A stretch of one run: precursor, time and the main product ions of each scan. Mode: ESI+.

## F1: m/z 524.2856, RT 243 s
m/z (Th)	Relative intensity
130.0655	177
155.0603	313
169.0760	802
170.0793	97
181.0971	464
197.0712	117
215.1390	917
216.1419	132
225.1386	523
226.1438	192
229.1546	87
255.1332	83
266.1288	352
282.1601	796
283.1634	127
310.1545	1000
311.1573	214
395.2282	611
396.2311	134
411.2020	496
412.2044	97
524.2860	182

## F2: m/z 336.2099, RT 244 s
m/z (Th)	Relative intensity
86.0971	104
98.0599	162
103.0546	99
120.0811	1000
121.0845	91
126.0556	126
132.1022	63
167.1177	113
169.1331	83
171.1493	477
172.1530	36
180.1029	37
182.1171	93
195.1127	183
197.1274	65
199.1444	211
200.1474	36
217.1336	214
245.1289	69
279.1696	57
294.1808	58
296.1961	32

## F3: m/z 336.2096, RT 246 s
m/z (Th)	Relative intensity
98.0600	201
103.0540	125
120.0806	1000
126.0554	116
130.0648	198
132.0427	123
132.1009	128
133.0757	143
134.0588	91
135.1072	81
158.0600	114
167.1181	105
169.1319	118
171.1494	336
172.1505	93
182.1154	94
195.1144	109
197.1285	107
199.1431	203
217.1333	202
245.1291	129
279.1702	67

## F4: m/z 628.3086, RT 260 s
m/z (Th)	Relative intensity
116.0703	261
120.0807	85
183.1488	907
184.1519	89
211.1437	620
212.1474	82
217.1324	84
229.1535	389
244.1277	62
263.1382	149
274.1285	147
275.1133	1000
276.1164	175
302.1229	137
303.1087	374
304.1140	88
311.0489	63
326.2080	218
327.2092	92
360.1882	173
374.1844	91
400.1589	240

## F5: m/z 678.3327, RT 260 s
m/z (Th)	Relative intensity
116.0698	161
183.1490	281
211.1439	300
213.1202	87
215.1368	60
217.1321	63
229.1541	314
230.1133	90
244.1275	87
258.0601	79
263.1368	89
325.1388	1000
325.1982	85
326.1402	188
326.2070	238
327.1479	63
327.2101	62
353.1335	342
353.1917	72
354.1382	86
360.1911	100
678.3366	79

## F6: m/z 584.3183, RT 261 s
m/z (Th)	Relative intensity
116.0709	178
146.0357	42
164.0452	66
183.1489	457
184.1519	69
211.1429	447
212.1490	70
229.1545	182
230.1144	29
231.1239	1000
232.1263	165
244.1285	36
258.0604	36
259.1181	381
260.1204	69
263.1366	100
326.1436	28
326.2058	184
356.1709	48
360.1899	115
438.1636	29
551.2443	50

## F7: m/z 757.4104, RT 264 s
m/z (Th)	Relative intensity
116.0714	43
183.1492	51
195.1128	30
200.0903	70
211.1431	46
229.1534	113
255.1130	26
263.1386	316
264.1418	35
266.1501	39
271.1650	33
293.1596	85
299.1587	161
300.1620	40
326.2074	64
360.1911	1000
361.1931	302
362.1961	40
398.2265	42
399.1662	27
406.2437	54
434.2375	88

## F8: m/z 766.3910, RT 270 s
m/z (Th)	Relative intensity
116.0691	60
183.1487	64
211.1432	93
217.1322	52
229.1533	245
244.1281	62
245.1295	99
259.1223	514
260.1252	101
326.2089	114
356.1744	808
357.1773	246
360.1894	173
384.1695	459
385.1732	146
403.1853	55
441.1886	110
538.2444	114
539.2449	57
669.3361	379
670.3423	194
766.3892	1000

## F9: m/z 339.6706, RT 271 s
m/z (Th)	Relative intensity
116.0702	227
140.0497	49
166.1218	46
167.0599	179
185.0708	245
195.0539	64
212.0551	151
213.0652	125
214.0709	55
231.1232	147
235.1425	84
240.0507	234
241.0529	63
254.0883	58
257.0785	123
258.0611	601
259.0652	63
283.0960	44
296.1015	79
307.1286	48
325.1392	1000
326.1414	186

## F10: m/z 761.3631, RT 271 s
m/z (Th)	Relative intensity
116.0706	160
155.0598	105
169.0760	104
183.1474	105
211.1214	124
217.1327	458
218.1360	83
229.1532	151
244.1281	90
245.1274	635
246.1293	86
263.1370	239
275.1175	157
326.2050	109
360.1904	426
374.1843	509
375.1864	157
402.1795	1000
403.1837	265
499.2287	131
646.2977	112
761.3621	89

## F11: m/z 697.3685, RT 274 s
m/z (Th)	Relative intensity
120.0797	22
126.0538	29
166.0841	20
169.0762	22
183.1474	25
195.1131	29
211.1231	91
229.1545	54
263.1383	534
264.1424	112
310.1911	148
311.1936	23
326.2039	30
338.1842	174
339.1874	32
360.1908	1000
361.1929	277
362.1961	31
697.3669	27

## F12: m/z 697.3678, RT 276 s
m/z (Th)	Relative intensity
116.0696	100
120.0813	53
126.0534	68
183.1482	94
184.1010	51
195.1097	83
211.1293	111
213.1231	50
215.1385	74
217.1345	86
229.1537	203
263.1381	625
264.1438	99
310.1905	184
326.2077	147
338.1862	224
339.1887	53
345.1523	51
360.1897	1000
361.1943	243
362.1952	65
473.1931	50

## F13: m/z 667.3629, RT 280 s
m/z (Th)	Relative intensity
116.0696	748
129.1025	282
166.0851	347
183.1474	404
211.1450	1000
213.0889	483
215.1416	320
229.1542	759
244.1284	383
245.1351	325
251.1474	286
263.1339	471
310.1493	314
315.1824	349
324.0937	418
326.2038	355
353.2122	426
360.1900	558
427.2229	339
622.0237	604
665.4019	284
667.3682	426

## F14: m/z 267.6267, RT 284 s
m/z (Th)	Relative intensity
83.0622	45
103.0542	50
105.0701	48
110.0708	555
111.0748	63
120.0565	77
121.0631	54
140.0489	126
167.0601	1000
168.0634	133
178.1314	99
185.0711	781
186.0751	97
194.0707	54
195.0543	85
209.1034	79
212.0812	69
213.0621	109
221.0746	45
223.1543	39
227.1124	46
262.1292	57

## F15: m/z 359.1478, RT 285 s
m/z (Th)	Relative intensity
86.0571	91
86.0957	105
91.0547	1000
105.0340	214
107.0476	122
112.0740	97
129.1016	116
130.0659	124
144.0798	126
173.0737	118
175.0695	107
180.0444	101
185.0800	95
186.0731	125
203.0868	120
229.1081	95
235.1145	123
247.1177	333
275.1115	109
311.1126	100
320.1903	186
357.2585	98

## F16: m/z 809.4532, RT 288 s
m/z (Th)	Relative intensity
147.0761	65
223.1448	44
227.1028	50
229.1556	75
239.1761	56
244.1293	1000
245.1328	142
293.1855	105
324.2071	166
335.0749	47
342.2148	45
352.1995	157
360.1923	44
370.2111	48
440.2487	60
520.3223	59
548.3198	324
549.3234	129
662.3843	66
791.4410	375
792.4479	207
793.4443	50

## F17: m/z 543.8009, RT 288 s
m/z (Th)	Relative intensity
110.0715	431
116.0710	797
120.0579	288
136.0760	310
155.0800	260
183.1481	445
195.1143	324
211.1427	289
213.0614	273
213.0883	280
217.1334	387
229.1538	762
233.1362	364
245.1259	464
252.0768	1000
253.0791	299
261.1353	256
268.1088	688
278.0887	566
280.1461	525
296.1029	384
365.1575	282

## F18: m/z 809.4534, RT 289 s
m/z (Th)	Relative intensity
116.0687	206
183.1449	157
192.1384	192
211.1489	126
229.1550	337
244.1283	1000
245.1283	264
293.1820	168
324.2049	256
326.2037	443
327.2146	129
335.0750	161
352.2041	343
360.1896	237
361.1955	134
366.2068	161
432.1318	221
520.3240	187
548.3214	318
662.3920	183
791.4427	459
792.4355	229

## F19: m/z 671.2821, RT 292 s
m/z (Th)	Relative intensity
110.0691	108
116.0700	158
120.0858	157
144.0447	145
183.1493	184
197.1647	132
211.1423	235
213.0944	128
229.1549	565
230.1107	167
252.0764	1000
268.1107	258
278.0920	802
279.0968	196
296.1024	745
297.0984	109
326.2106	109
360.2012	124
361.1231	182
376.1854	130
425.1250	576
443.1338	193

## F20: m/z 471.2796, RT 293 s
m/z (Th)	Relative intensity
86.0975	65
110.0961	96
112.1101	63
130.0643	54
155.1176	77
167.1164	88
175.1022	48
195.1131	148
199.1089	107
213.1222	132
223.1804	268
224.1842	67
266.1886	62
269.1853	1000
270.1886	155
312.1903	618
313.1931	96
326.2039	259
327.2093	64
355.2045	48
358.1953	73
471.2845	50

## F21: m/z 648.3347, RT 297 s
m/z (Th)	Relative intensity
98.0944	149
130.0639	94
162.0943	100
167.0822	94
229.1547	1000
230.1560	107
261.1605	264
273.1207	168
289.1526	100
293.1276	169
297.1345	171
374.1844	443
375.1893	85
392.1938	257
438.1752	155
501.2711	277
502.2705	165
505.2522	89
551.2578	146
552.2610	107
630.3224	166
631.3238	104

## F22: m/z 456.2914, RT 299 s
m/z (Th)	Relative intensity
105.0730	58
110.0703	64
116.0695	146
129.1046	80
130.0651	60
153.1042	58
183.1462	111
203.0535	81
213.1422	64
229.1564	107
230.1501	55
234.1330	78
246.1308	61
263.1379	52
273.0970	79
294.2468	67
309.1417	58
311.1160	51
337.1490	61
382.1940	58
439.1208	61
456.2904	1000

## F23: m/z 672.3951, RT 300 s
m/z (Th)	Relative intensity
126.0570	50
157.0957	35
169.1346	38
195.1144	55
197.1292	47
197.1632	46
199.1049	35
214.1152	35
214.1436	121
215.1416	54
229.1540	68
230.1154	36
263.1382	472
264.1418	78
269.1238	51
313.2093	114
345.1562	38
360.1903	1000
361.1913	212
362.2053	38
391.1919	36
473.2749	42

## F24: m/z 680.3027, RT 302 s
m/z (Th)	Relative intensity
116.0727	105
185.0686	104
226.1149	139
229.1542	121
244.1258	91
255.1137	141
256.1165	134
280.1422	1000
281.1483	250
283.1050	96
284.1091	118
296.1036	333
308.1365	961
309.1424	220
324.0966	853
325.1004	89
325.1276	80
326.2040	94
360.1948	97
363.1706	77
373.1689	172
437.1791	216

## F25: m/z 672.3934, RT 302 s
m/z (Th)	Relative intensity
98.0638	188
126.0547	142
129.1005	144
169.1337	136
211.1391	151
214.1432	126
229.1155	130
229.1539	305
244.1304	180
255.1161	390
263.1402	848
280.1411	125
283.1111	351
308.1406	118
313.2104	186
326.1650	139
356.8680	115
360.1893	1000
361.1949	266
379.1242	115
380.1545	169
557.2805	177

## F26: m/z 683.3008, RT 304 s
m/z (Th)	Relative intensity
120.0816	49
156.0734	48
183.1487	80
213.0666	63
217.1328	43
229.1561	82
230.1140	55
280.1454	61
281.1485	84
296.1017	479
297.1070	121
308.1366	49
311.1790	41
314.1270	47
324.0975	1000
325.1007	196
326.2018	40
360.1906	96
437.1791	133
473.2745	55
536.2498	58
622.0225	50

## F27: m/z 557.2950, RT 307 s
m/z (Th)	Relative intensity
126.0565	78
144.0817	116
167.1165	100
168.0651	73
170.1190	85
185.0707	74
195.1122	68
213.0660	185
229.1553	68
244.1315	74
263.1379	1000
264.1129	670
265.1146	371
280.1429	288
281.1421	107
292.1065	268
293.1092	169
295.1638	413
308.1344	81
360.1892	942
361.1922	155
437.1735	70

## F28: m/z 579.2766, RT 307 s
m/z (Th)	Relative intensity
84.0830	52
116.0682	74
129.0991	56
130.0615	74
183.1471	56
188.0664	56
228.1020	63
229.1613	53
235.1047	146
255.1082	66
263.1425	83
280.1447	96
285.1219	62
335.1553	181
336.0838	133
337.0915	59
370.0527	70
382.1715	283
432.2070	639
433.2094	203
577.3500	59
579.2770	1000

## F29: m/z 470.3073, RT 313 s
m/z (Th)	Relative intensity
46.0501	126
84.0822	131
115.0888	140
116.0725	212
156.0759	145
157.0833	133
158.0590	157
174.0966	126
181.0263	143
203.0477	135
203.0963	186
229.1502	153
272.1256	128
281.1591	147
307.0936	136
330.1201	271
374.1770	157
392.1753	128
422.7441	135
428.2960	133
468.1383	140
470.3065	1000

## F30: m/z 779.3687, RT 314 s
m/z (Th)	Relative intensity
195.0527	32
198.1222	41
226.1181	124
229.1536	27
258.1039	21
280.1438	573
281.1444	90
308.1380	1000
309.1416	173
310.1409	20
326.2035	25
355.1609	66
356.1617	21
360.1921	21
454.2162	21
472.2370	180
473.2383	46
474.2428	20
779.3634	22

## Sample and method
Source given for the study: environmental samples
MS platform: maXis
Preparation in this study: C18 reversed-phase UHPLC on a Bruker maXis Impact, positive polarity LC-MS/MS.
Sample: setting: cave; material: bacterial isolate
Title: Cave Bacteria Metabolic Profiling
MassIVE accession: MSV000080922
